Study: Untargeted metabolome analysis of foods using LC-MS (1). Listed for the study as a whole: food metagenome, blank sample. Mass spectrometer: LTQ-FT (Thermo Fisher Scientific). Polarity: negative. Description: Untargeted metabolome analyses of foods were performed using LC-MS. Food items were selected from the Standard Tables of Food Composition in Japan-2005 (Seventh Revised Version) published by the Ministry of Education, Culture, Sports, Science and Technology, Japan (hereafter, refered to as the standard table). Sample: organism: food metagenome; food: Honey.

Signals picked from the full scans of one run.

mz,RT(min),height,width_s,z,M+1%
492.230,12.43,6.0e3,20,-,-
457.092,12.47,3.6e4,33,-,-
558.145,12.47,2.9e4,45,-,-
519.257,12.47,1.6e4,61,-,-
398.093,12.47,1.5e4,29,-,-
418.124,12.50,3.4e4,19,-,-
196.054,12.50,1.5e4,51,-,-
424.929,12.53,2.5e4,19,-,-
378.109,12.53,1.1e4,14,-,-
325.111,12.53,9.5e3,17,-,-
1042.318,12.53,9.3e3,26,-,-
555.126,12.53,8.7e3,17,-,-
520.963,12.53,8.1e3,25,-,-
460.338,12.57,2.8e4,8,-,-
920.652,12.57,2.5e4,23,-,-
395.087,12.57,1.7e4,14,-,-
957.117,12.57,9.9e3,21,-,-
218.032,12.57,7.7e3,30,-,-
195.048,12.60,1.5e4,30,-,-
502.184,12.63,3.4e4,19,-,-
1110.009,12.63,2.2e4,18,-,-
618.217,12.63,1.4e4,14,-,-
423.042,12.63,1.3e4,10,-,-
377.105,12.67,4.7e4,21,-,-
367.085,12.67,1.8e4,12,-,-
619.140,12.67,1.7e4,18,-,-
445.130,12.67,1.6e4,20,-,-
491.135,12.67,1.1e4,19,-,-
424.924,12.70,4.3e4,9,-,-
435.131,12.70,2.3e4,39,-,-
407.125,12.70,2.2e4,12,-,-
379.121,12.70,1.8e4,27,-,-
343.085,12.70,1.8e4,39,-,-
368.260,12.70,1.8e4,13,-,-
542.132,12.70,1.7e4,18,-,-
237.060,12.70,1.7e4,11,-,-
741.221,12.70,1.2e4,10,-,-
361.074,12.70,9.7e3,13,-,-
242.050,12.73,4.2e4,32,-,-
879.267,12.73,2.2e4,26,-,-
382.103,12.73,1.4e4,15,-,-
467.112,12.73,1.2e4,30,-,-
424.910,12.75,2.9e4,9,-,-
1203.362,12.78,3.0e4,33,-,-
1104.772,12.81,4.0e4,7,-,-
380.083,12.81,1.8e4,25,-,-
451.067,12.81,1.7e4,12,-,-
323.091,12.81,9.8e3,11,-,-
827.253,12.84,4.2e4,30,1,36
951.286,12.84,3.2e4,39,-,-
502.144,12.84,2.8e4,65,-,-
954.999,12.84,2.8e4,18,-,-
268.074,12.84,2.2e4,43,-,-
613.738,12.84,2.0e4,25,-,-
507.151,12.84,1.9e4,20,-,-
379.122,12.84,1.9e4,16,-,-
1113.332,12.87,3.6e4,34,-,-
347.095,12.87,2.1e4,29,-,-
505.160,12.87,1.9e4,16,-,-
433.131,12.87,1.8e4,27,-,-
639.190,12.90,4.2e4,26,-,-
1081.307,12.90,3.9e4,18,-,-
1169.356,12.90,2.8e4,23,-,-
475.140,12.90,2.5e4,18,-,-
690.465,12.90,2.2e4,15,-,-
502.183,12.93,4.5e4,18,-,-
920.647,12.93,4.5e4,14,-,-
565.155,12.93,4.0e4,23,-,-
697.193,12.93,3.8e4,28,-,-
989.300,12.93,3.7e4,15,-,-
1151.349,12.93,3.3e4,16,-,-
1118.859,12.93,2.8e4,72,-,-
825.236,12.93,2.7e4,31,-,-
404.101,12.93,2.7e4,20,-,-
307.065,12.93,2.6e4,63,-,-
1233.368,12.93,2.4e4,9,-,-
635.195,12.93,1.8e4,16,-,-
191.055,12.96,4.0e4,37,-,-
757.213,12.96,3.9e4,30,-,-
539.165,12.96,3.7e4,27,-,-
633.180,12.96,3.6e4,58,-,-
613.751,12.96,3.5e4,9,-,-
456.167,12.96,3.3e4,34,-,-
261.060,12.96,3.0e4,29,-,-
491.156,12.96,2.9e4,35,-,-
481.115,12.96,2.9e4,47,-,-
563.176,12.96,2.8e4,59,-,-
449.377,12.96,2.6e4,39,-,-
933.275,12.96,2.5e4,45,-,-
771.228,12.99,3.9e4,36,-,-
1105.281,12.99,3.6e4,24,-,-
519.959,12.99,3.0e4,20,-,-
717.175,12.99,2.9e4,19,-,-
1082.309,12.99,2.1e4,17,-,-
751.765,13.02,4.8e4,66,-,-
363.090,13.02,4.8e4,28,-,-
562.508,13.02,4.6e4,68,-,-
358.104,13.02,4.6e4,50,-,-
337.075,13.02,4.0e4,38,-,-
701.213,13.02,3.9e4,16,-,-
